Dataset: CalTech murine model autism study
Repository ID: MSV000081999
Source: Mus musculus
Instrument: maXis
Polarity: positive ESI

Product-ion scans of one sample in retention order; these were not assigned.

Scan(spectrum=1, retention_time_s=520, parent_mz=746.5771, mz=[746.5857,744.5602,606.5559,605.5474,604.5480,603.5361,577.5184,339.2819,185.0739,184.0724], intensity=[18,16,12,22,9,27,6,6,8,100])

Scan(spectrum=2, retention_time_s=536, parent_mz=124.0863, mz=[124.0870,116.9722], intensity=[100,4])

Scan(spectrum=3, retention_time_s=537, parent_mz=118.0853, mz=[118.0856,107.0384], intensity=[100,11])

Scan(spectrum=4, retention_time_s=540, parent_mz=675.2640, mz=[675.2629,535.5087,407.1459,395.1999,384.2016,358.7167,311.2481,225.1540,204.0801,184.0727], intensity=[100,4,18,4,3,6,6,4,4,50])

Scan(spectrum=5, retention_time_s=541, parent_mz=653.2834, mz=[653.2906,598.2281,597.2173,409.0647,353.0016,332.2227,311.1056,276.9641,273.0024,119.0870], intensity=[100,14,36,7,13,10,7,7,7,9])

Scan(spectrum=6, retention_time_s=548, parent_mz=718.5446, mz=[718.5446,676.2569,675.2629,579.5229,578.5159,577.5146,313.2728,185.0734,184.0723,97.0976], intensity=[15,5,18,11,21,53,6,7,100,5])

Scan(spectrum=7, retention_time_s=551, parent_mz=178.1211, mz=[178.1211,155.9720,151.0806,146.0815,120.0511,119.0518,109.9667,100.9992], intensity=[100,8,5,9,12,28,12,8])

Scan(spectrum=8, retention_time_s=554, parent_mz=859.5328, mz=[859.5335,604.5339,603.5343,601.5154,600.5073,599.5045,597.4821,313.2726,283.0182,184.0731], intensity=[47,62,83,53,100,89,34,36,45,84])

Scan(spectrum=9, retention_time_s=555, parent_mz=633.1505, mz=[633.1473,631.4317,630.4522,447.1054,401.1914,373.1056,372.1040,357.0636,299.0585,286.0046], intensity=[100,6,9,6,7,14,9,8,8,8])

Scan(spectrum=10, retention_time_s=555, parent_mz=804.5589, mz=[804.5513,801.6276,749.5127,747.4846,745.4753,623.4986,621.4775,184.0726,146.9812,124.9989], intensity=[13,5,5,6,5,5,7,100,15,7])

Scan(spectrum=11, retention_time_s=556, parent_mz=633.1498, mz=[633.1503,631.4362,630.4257,447.1169,373.1039,359.0370,337.1817,226.8647,163.1443,93.0684], intensity=[100,12,5,6,9,8,6,6,8,6])

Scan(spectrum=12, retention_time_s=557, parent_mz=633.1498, mz=[633.1462,631.4584,630.4463,621.6033,374.1006,373.1026,372.0973,227.1335,227.0462,223.0627], intensity=[100,13,14,8,10,8,12,8,8,13])

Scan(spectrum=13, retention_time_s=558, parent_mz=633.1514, mz=[633.1470,631.4534,630.5522,630.4412,629.5639,373.0942,357.0645,338.2430,270.9576,98.0292], intensity=[100,12,15,11,10,20,11,9,11,9])

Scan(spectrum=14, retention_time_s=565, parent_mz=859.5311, mz=[859.5370,857.5209,603.5378,601.5161,600.5095,599.5048,313.2697,283.0206,207.9991,184.0736], intensity=[14,11,31,31,39,100,11,27,11,57])

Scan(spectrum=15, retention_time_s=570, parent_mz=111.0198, mz=[111.0182,109.0176,106.0119,100.0124,98.0119,97.0517,97.0080,96.0079,88.0111,87.0040], intensity=[34,100,81,63,53,47,54,66,34,67])

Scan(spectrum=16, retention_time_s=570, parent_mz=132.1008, mz=[132.1017,127.9696,120.0197,116.9689,113.9951,113.9648,111.0186,110.0156,109.0158,106.0130], intensity=[94,17,16,16,10,18,100,27,33,25])

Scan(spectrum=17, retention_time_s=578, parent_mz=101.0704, mz=[101.0687,98.0022,97.0287], intensity=[100,9,10])

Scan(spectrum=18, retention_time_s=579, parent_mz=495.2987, mz=[495.3013,447.7138,351.9194,329.7848,289.1878,269.1471,254.2456,223.9760,184.0736,168.9694], intensity=[100,3,3,3,3,3,3,3,4,4])

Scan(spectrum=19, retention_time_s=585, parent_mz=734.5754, mz=[734.5701,732.6031,732.5563,731.6066,573.5281,572.5251,554.5135,282.2788,185.0762,184.0724], intensity=[16,13,15,30,12,35,12,5,5,100])

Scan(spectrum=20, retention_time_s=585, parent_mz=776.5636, mz=[776.5610,774.5569,721.4766,637.5515,597.4845,392.2915,385.2742,184.0724,146.9795,125.0014], intensity=[17,13,12,10,17,12,23,100,9,8])

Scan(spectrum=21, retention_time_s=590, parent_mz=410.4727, mz=[410.4706,398.2648,336.1570,271.9816,267.1209,266.1136,213.0919,164.0800,137.1330,98.9831], intensity=[100,6,5,5,7,6,6,5,5,4])

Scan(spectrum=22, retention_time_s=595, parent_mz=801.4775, mz=[801.4730,798.6219,798.5668,623.5103,419.2355,221.1112,199.1332,185.0774,184.0723,146.9779], intensity=[90,8,18,7,9,8,9,10,100,15])

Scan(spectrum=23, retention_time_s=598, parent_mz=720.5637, mz=[720.5670,718.5591,578.5336,577.5227,185.0764,184.0726,124.9990], intensity=[12,2,2,6,6,100,6])

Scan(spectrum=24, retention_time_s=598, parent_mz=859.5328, mz=[859.5331,604.5414,603.5335,601.5183,600.5105,599.5044,313.2725,283.0189,208.0001,184.0743], intensity=[13,12,22,25,37,100,21,9,22,56])

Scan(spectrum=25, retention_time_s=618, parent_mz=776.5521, mz=[776.5554,774.5927,774.5453,773.6190,721.4836,392.2932,385.2784,185.0759,184.0720,146.9807], intensity=[20,14,15,8,8,7,7,9,100,8])

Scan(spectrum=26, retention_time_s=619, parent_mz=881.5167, mz=[881.5076,878.4900,627.5386,625.5190,623.5134,599.4998,339.2865,305.9779,283.0174,184.0716], intensity=[100,16,27,44,16,16,18,29,83,60])

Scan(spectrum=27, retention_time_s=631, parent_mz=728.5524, mz=[728.5553,726.5580,725.5543,666.4842,542.4886,390.2734,363.2900,339.2906,337.2708,184.0731], intensity=[11,10,17,8,8,6,7,20,5,100])

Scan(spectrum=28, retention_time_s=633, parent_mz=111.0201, mz=[111.0221,106.0140,101.0920,100.9465,100.0119,97.0099,96.0102,88.0042,87.0052,77.9277], intensity=[22,41,16,11,20,100,16,50,19,27])

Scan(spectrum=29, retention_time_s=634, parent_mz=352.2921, mz=[343.7839,343.2894,264.2659,256.2641,225.1066,185.0720,184.0730,140.0661,124.9991,86.0958], intensity=[21,19,39,5,7,12,100,5,10,6])

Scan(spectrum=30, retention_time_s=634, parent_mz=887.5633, mz=[887.5629,884.5176,629.5521,628.5346,627.5332,626.5228,625.5225,341.3021,283.0161,184.0710], intensity=[9,10,24,43,100,18,46,24,16,40])

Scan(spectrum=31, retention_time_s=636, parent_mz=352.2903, mz=[343.7874,343.2870,312.3188,265.2758,264.2669,256.2610,239.2328,184.0725,124.9985,95.0861], intensity=[20,29,4,12,51,5,5,100,9,4])

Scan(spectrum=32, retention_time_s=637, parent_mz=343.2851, mz=[343.2893,325.2642,265.2721,264.2646,245.1091,239.2071,185.0731,184.0733,124.9992,86.1008], intensity=[20,9,8,65,10,9,9,100,12,8])

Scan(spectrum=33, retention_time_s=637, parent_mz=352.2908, mz=[350.1806,343.7837,343.2811,265.2714,264.2677,264.2281,185.0759,184.0729,124.9984,86.0945], intensity=[7,12,14,17,48,7,9,100,12,8])

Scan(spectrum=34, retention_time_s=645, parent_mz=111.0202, mz=[109.0183,106.0136,100.0111,99.9467,98.0013,97.0091,96.0129,88.9995,88.0046,87.0035], intensity=[18,29,25,12,13,62,15,15,100,32])

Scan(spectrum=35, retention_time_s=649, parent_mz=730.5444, mz=[730.5379,728.5579,727.5630,587.5387,390.2782,340.2927,339.2881,185.0752,184.0724,124.9997], intensity=[31,13,3,5,5,4,19,7,100,4])

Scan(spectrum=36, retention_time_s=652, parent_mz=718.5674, mz=[718.5674,716.5529,715.5136,578.5312,577.5163,574.4827,264.2680,252.2694,185.0737,184.0723], intensity=[15,3,3,4,13,5,3,3,7,100])

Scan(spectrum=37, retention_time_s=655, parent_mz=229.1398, mz=[229.1415,211.1314,209.8601,202.1111,163.0952,161.0171,150.0182,149.0701,145.9607,124.0718], intensity=[100,9,10,7,9,7,9,7,14,14])

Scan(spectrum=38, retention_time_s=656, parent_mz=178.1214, mz=[178.1202,160.9691,155.9312,136.1130,119.0500,109.0758,101.0723,101.0044], intensity=[100,9,7,6,18,7,16,8])

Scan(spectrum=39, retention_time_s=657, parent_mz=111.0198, mz=[111.0208,109.0087,108.9345,106.0143,100.0131,98.0084,97.0101,88.0041,87.9883], intensity=[13,27,8,100,44,12,74,39,15])

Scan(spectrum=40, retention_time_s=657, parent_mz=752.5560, mz=[752.5487,750.5436,613.5439,611.5403,577.5198,569.4517,389.3077,362.2763,361.2722,184.0727], intensity=[65,21,10,16,9,10,13,16,32,100])

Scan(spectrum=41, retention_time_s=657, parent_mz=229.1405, mz=[229.1391,211.1251,200.9669,200.1163,172.0769,119.9787], intensity=[100,5,7,6,11,5])

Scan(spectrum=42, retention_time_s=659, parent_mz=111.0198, mz=[109.0175,106.0133,100.0169,99.0158,98.9948,88.0035,87.0045,85.0641,77.9982], intensity=[33,61,100,32,33,43,42,41,44])

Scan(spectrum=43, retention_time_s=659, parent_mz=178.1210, mz=[178.1226,175.0227,139.9915,136.0879,120.0547,119.0500,119.0318,101.0185], intensity=[100,7,5,8,6,25,7,11])

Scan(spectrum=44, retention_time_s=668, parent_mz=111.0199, mz=[109.0175,106.0139,100.0072,98.0095,97.9994,97.0101,96.0092,88.0049,87.0056,83.9936], intensity=[40,90,39,19,19,100,19,38,13,11])

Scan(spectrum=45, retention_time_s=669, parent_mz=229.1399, mz=[229.1391,227.1207,186.9752,186.9564,173.1014,163.9663,153.0303], intensity=[100,9,5,7,4,4,4])

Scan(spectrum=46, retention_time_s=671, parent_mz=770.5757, mz=[770.5771,768.5791,630.5549,629.5477,628.5434,627.5366,341.3040,185.0779,184.0728,164.0079], intensity=[10,18,11,16,7,17,6,6,100,7])

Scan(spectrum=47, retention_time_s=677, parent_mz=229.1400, mz=[229.1399,212.1163,200.9706,159.0837,149.0683,147.0912,146.0794,130.9651,119.9752], intensity=[100,4,5,8,5,4,5,5,12])

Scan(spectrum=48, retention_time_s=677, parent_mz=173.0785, mz=[173.0763,130.0598,86.0737], intensity=[100,16,10])

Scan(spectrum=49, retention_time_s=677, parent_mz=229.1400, mz=[229.1425,210.0078,189.1186,163.9630,163.9386,149.0699,145.1020,134.9590,130.0799,96.0464], intensity=[100,17,9,9,9,9,11,10,11,9])

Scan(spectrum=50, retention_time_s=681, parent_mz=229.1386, mz=[229.1400,212.0801,211.1264,208.9084,188.9828,163.9716,148.0849,130.0844,119.9749,102.9698], intensity=[100,6,11,6,7,6,12,7,5,5])

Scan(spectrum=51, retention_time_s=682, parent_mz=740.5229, mz=[740.5255,737.5742,604.5366,603.5379,601.5073,600.5068,599.5043,313.2733,185.0769,184.0722], intensity=[61,9,4,6,10,37,91,13,7,100])

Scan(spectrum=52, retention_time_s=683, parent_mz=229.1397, mz=[229.1400,203.1246,189.0661,186.9770,149.0718,148.0864,147.0894,136.0853,119.9721,90.9771], intensity=[100,7,8,13,6,9,5,7,12,7])

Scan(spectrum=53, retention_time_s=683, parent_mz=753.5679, mz=[753.5731,751.5475,750.5319,697.4665,613.5591,573.4841,551.4948,361.2741,184.0726,146.9796], intensity=[8,4,6,6,6,8,4,8,100,10])

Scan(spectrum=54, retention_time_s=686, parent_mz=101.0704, mz=[101.0704,98.0079], intensity=[100,10])

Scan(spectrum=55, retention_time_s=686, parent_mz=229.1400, mz=[229.1393,211.1254,202.1052,190.1001,188.1122,163.9619,162.0128,149.0714,142.9897,129.9681], intensity=[100,9,10,8,10,7,10,7,7,7])

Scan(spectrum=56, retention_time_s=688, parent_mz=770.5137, mz=[770.5131,768.5774,768.5587,767.5439,727.4714,629.5527,627.5322,626.5241,184.0724,164.0085], intensity=[42,27,30,9,14,9,17,7,100,10])

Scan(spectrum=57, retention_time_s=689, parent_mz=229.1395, mz=[229.1373,214.0886,211.1245,186.9848,167.0618,163.9725,149.0634,148.0838,129.9681,119.9735], intensity=[100,7,9,4,5,4,11,6,6,6])

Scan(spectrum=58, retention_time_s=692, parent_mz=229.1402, mz=[229.1409,211.1236,211.1016,204.9865,203.9369,186.9801,181.9743,171.0546,150.0799,119.9735], intensity=[100,7,4,4,3,3,9,3,5,11])

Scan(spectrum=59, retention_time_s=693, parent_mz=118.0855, mz=[118.1219,118.0871,117.9805,117.8526,117.0572,116.9727], intensity=[10,100,7,11,11,5])

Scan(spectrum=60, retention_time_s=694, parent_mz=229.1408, mz=[229.1445,211.1269,190.1183,169.0897,164.9633,153.0530,149.0688,148.0859,141.9879,90.9781], intensity=[100,15,8,8,10,9,20,14,9,8])

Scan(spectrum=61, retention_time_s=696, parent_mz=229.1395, mz=[229.1397,213.1099,203.0878,189.1135,185.1059,179.0645,163.9617,130.0868], intensity=[100,6,7,22,6,15,15,9])

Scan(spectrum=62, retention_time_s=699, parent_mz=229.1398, mz=[229.1403,200.1064,195.1435,184.8881,181.9771,153.1375,149.0717,145.9521,144.0750,84.0824], intensity=[100,7,7,19,12,6,12,6,8,6])

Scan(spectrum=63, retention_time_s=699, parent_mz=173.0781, mz=[173.0771,134.0886,130.0591], intensity=[100,10,33])

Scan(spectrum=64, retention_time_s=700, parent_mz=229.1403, mz=[229.1406,213.1073,212.1156,194.1586,186.9844,168.0748,163.9629,145.9501,129.9661], intensity=[100,7,8,6,4,16,6,11,4])

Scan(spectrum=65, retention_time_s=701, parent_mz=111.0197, mz=[109.0179,106.0151,100.0110,98.0067,97.0094,96.8677,88.0034,87.0028,79.9945,78.9993], intensity=[37,39,35,17,37,17,100,13,13,17])

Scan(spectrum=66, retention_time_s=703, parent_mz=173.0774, mz=[173.0785,131.0799,130.0609,90.9752], intensity=[100,15,24,5])

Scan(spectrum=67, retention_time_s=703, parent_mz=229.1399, mz=[229.1383,211.1215,200.9686,195.0936,190.1184,189.1133,186.9786,184.8874,170.0755,119.9733], intensity=[100,7,7,7,5,6,10,17,6,14])

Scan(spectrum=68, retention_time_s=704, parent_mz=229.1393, mz=[229.1404,212.1583,186.9787,170.0911,165.9702,163.9649,149.0705,145.9547,129.9678,101.0700], intensity=[100,5,7,6,5,7,10,9,5,5])

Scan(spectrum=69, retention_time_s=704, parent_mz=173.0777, mz=[173.0780,130.0605,105.0444], intensity=[100,30,9])

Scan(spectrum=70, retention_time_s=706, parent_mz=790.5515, mz=[790.5508,788.6143,788.5382,787.6056,606.5537,605.5508,604.5366,603.5339,185.0766,184.0726], intensity=[11,18,12,8,18,35,9,20,9,100])

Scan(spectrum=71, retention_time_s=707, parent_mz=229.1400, mz=[229.1382,211.1252,189.1087,171.0912,163.9614,163.9321,121.9740,120.9744,119.9722,89.0602], intensity=[100,4,11,5,11,9,5,5,6,6])

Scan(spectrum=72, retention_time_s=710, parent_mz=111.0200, mz=[109.0150,106.0176,100.9480,100.0145,97.0082,88.0019,78.9994], intensity=[15,15,14,16,100,34,21])

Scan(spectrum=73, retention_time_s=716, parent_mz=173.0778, mz=[173.0795,150.9999,133.0729,131.0587,130.0614,112.0341], intensity=[100,10,6,5,38,6])

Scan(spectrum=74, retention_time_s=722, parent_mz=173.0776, mz=[173.0758,156.0708,150.0515,133.0885,130.0616,130.0385,116.0713,90.9769], intensity=[100,7,11,10,31,7,7,5])

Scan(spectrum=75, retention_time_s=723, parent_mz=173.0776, mz=[173.0771,171.0437,131.0619,130.0597,87.0588], intensity=[100,3,6,40,7])

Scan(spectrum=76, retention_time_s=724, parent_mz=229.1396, mz=[229.1408,211.1192,189.1135,186.9805,153.0713,149.0694,119.9746,117.0414,116.9505,107.0588], intensity=[100,6,4,8,5,5,5,6,5,6])

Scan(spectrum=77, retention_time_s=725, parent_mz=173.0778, mz=[173.0773,151.9410,130.0606], intensity=[100,3,11])

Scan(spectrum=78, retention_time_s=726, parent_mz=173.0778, mz=[173.0790,155.0643,154.0619,144.0683,141.0542,133.9271,130.0610], intensity=[100,4,5,3,3,4,26])

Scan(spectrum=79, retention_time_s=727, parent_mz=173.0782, mz=[173.0772,130.0599], intensity=[100,31])

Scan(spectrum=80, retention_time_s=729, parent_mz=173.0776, mz=[173.0766,156.0842,155.0580,151.9401,145.0768,141.9810,130.0596], intensity=[100,4,4,4,6,4,18])

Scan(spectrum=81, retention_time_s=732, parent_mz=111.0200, mz=[106.0140,105.8706,100.1055,97.0114,96.0094,88.0047,79.0024], intensity=[40,10,22,100,34,66,33])

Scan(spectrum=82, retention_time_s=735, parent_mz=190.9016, mz=[190.9007,156.0814,152.0916,150.0708,145.0730,135.1164,125.0707,121.9734,119.0483,104.0043], intensity=[34,72,69,84,88,100,56,91,75,69])

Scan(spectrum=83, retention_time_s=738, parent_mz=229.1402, mz=[229.1401,188.0990,187.0591,181.9691,177.1062,163.9676,146.9503,121.9775,119.9584,90.9795], intensity=[100,4,4,4,4,3,3,4,3,4])

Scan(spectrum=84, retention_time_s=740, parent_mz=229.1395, mz=[229.1394,201.0927,186.9876,184.8837,173.1108,153.1436,148.0873,145.9478,119.9759,114.0906], intensity=[100,5,8,8,5,7,6,15,8,7])

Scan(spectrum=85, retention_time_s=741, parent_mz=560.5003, mz=[560.8120,560.4999,560.3730,560.2758,559.5170,559.3808], intensity=[1,100,1,1,4,2])

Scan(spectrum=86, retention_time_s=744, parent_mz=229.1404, mz=[229.1396,223.9636,212.1134,186.9801,183.9744,163.9652,162.9916,155.9727,149.0689,118.9657], intensity=[100,5,4,7,5,17,3,4,4,4])

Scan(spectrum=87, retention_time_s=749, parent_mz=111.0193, mz=[109.0136,106.1448,106.0108,101.0123,100.9476,100.0168,97.9993,97.0078,88.0043], intensity=[30,28,79,31,37,64,41,100,28])

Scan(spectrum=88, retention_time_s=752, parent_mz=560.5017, mz=[560.5037,558.5132,557.5045,496.6626,285.0624,263.2511,262.2499,125.1325,125.0675,87.0294], intensity=[100,8,7,4,2,2,8,2,2,2])

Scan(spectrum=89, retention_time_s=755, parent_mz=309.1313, mz=[307.1104,280.8937,222.0996,213.1296,168.0555,138.0592,137.0627,124.0885,101.0688,90.9759], intensity=[84,90,90,100,94,87,97,81,87,81])

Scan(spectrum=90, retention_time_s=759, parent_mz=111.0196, mz=[109.0188,106.0122,100.0123,97.0086,92.9924,87.9997], intensity=[59,30,50,100,23,23])

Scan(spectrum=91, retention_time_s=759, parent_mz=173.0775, mz=[173.0764,158.0899,148.9744,134.0680,130.0616,86.0942], intensity=[100,5,7,6,36,5])

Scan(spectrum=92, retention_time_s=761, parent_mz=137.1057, mz=[137.1063,121.0769,117.9601,94.8988], intensity=[100,14,18,19])

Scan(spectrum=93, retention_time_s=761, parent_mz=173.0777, mz=[173.0773,133.0915,130.0555,98.0690,85.0652], intensity=[100,4,14,9,7])

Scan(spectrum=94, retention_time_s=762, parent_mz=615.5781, mz=[615.5804,611.0808,599.6367,560.4934,552.9314,539.9932,313.9179,247.1621,207.0084,184.0746], intensity=[100,2,1,2,2,1,1,2,1,1])

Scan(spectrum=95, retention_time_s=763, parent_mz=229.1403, mz=[229.1394,211.1258,186.9792,184.8934,182.8917,181.9719,163.9643,145.9538,119.9736,90.9763], intensity=[100,5,8,3,3,12,8,3,7,3])

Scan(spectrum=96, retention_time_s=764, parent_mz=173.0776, mz=[173.0780,167.9685,117.9300], intensity=[100,7,4])

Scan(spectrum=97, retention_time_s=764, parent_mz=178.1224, mz=[178.1236,151.0823,135.0897,122.9100,119.0478], intensity=[100,9,7,14,44])

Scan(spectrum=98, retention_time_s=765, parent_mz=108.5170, mz=[99.5130,98.9490], intensity=[100,34])

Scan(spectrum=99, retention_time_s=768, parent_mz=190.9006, mz=[188.0890,168.9576,150.0801,149.9168,148.0171,146.9095,133.0617,125.0703,106.8932,80.9396], intensity=[100,79,72,86,76,72,90,83,66,62])

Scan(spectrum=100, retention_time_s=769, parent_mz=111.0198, mz=[109.0151,108.0103,106.0143,100.0131,97.0103,88.0068], intensity=[64,17,32,37,100,19])

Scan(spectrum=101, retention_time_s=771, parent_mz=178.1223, mz=[178.1238,137.0959,133.9707,119.0436,118.0069,101.0029], intensity=[100,7,3,13,4,5])

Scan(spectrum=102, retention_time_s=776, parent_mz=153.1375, mz=[153.1373,151.1130,135.1142,112.0888,110.0742,93.8960], intensity=[100,2,4,3,6,3])

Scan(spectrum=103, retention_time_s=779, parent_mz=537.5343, mz=[537.5373,489.8136,300.3082,299.3098,283.2816,282.2777,281.2964,281.2625,267.1213,254.2458], intensity=[70,3,5,18,15,100,30,3,3,3])

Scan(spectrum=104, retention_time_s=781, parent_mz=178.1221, mz=[178.1237,171.9486,150.0657,119.0502], intensity=[100,7,5,7])

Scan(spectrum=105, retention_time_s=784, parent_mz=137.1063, mz=[137.1063,117.9618,110.0604], intensity=[100,11,11])

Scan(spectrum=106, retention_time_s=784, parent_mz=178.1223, mz=[178.1199,164.0371,153.9442,149.0881,133.0621,124.0859,122.0630], intensity=[100,8,7,13,4,6,7])

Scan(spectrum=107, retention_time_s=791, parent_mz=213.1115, mz=[213.1093,197.0939,184.9820,145.0464,130.0813], intensity=[100,6,9,8,17])

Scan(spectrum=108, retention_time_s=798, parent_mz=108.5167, mz=[98.9506], intensity=[100])

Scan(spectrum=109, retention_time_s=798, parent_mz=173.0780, mz=[173.0782,161.9686,154.0501,131.0818,130.0616,90.9555], intensity=[100,8,7,4,14,5])

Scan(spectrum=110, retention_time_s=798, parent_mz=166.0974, mz=[166.0947,150.0681,149.0713,125.0743,124.0850,120.0579,110.0210,84.0456,83.0589,81.9526], intensity=[100,8,9,20,55,7,8,8,10,19])

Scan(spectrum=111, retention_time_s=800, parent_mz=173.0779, mz=[173.0771,158.0685,130.0586], intensity=[100,4,8])

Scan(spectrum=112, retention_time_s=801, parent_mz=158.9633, mz=[158.9640,90.9763], intensity=[25,100])

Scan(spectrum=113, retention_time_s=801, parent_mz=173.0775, mz=[173.0807,156.0598,130.0600], intensity=[100,7,23])

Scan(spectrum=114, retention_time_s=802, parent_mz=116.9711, mz=[117.0978,116.9711,116.1061,116.0654,115.9623], intensity=[12,100,24,13,13])

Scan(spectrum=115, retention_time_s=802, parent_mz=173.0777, mz=[173.0794,130.0625], intensity=[100,12])

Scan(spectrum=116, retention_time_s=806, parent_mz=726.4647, mz=[724.5278,688.4471,687.4401,686.4388,685.4357], intensity=[3,2,11,51,100])

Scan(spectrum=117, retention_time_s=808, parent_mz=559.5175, mz=[559.5173,557.4111,409.6593,362.9674,354.0700,352.9034,287.0741,263.1936,202.2510,132.9828], intensity=[100,3,3,2,2,2,2,2,3,2])

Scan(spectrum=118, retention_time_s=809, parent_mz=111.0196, mz=[106.0113,97.0080,88.0031], intensity=[45,100,91])
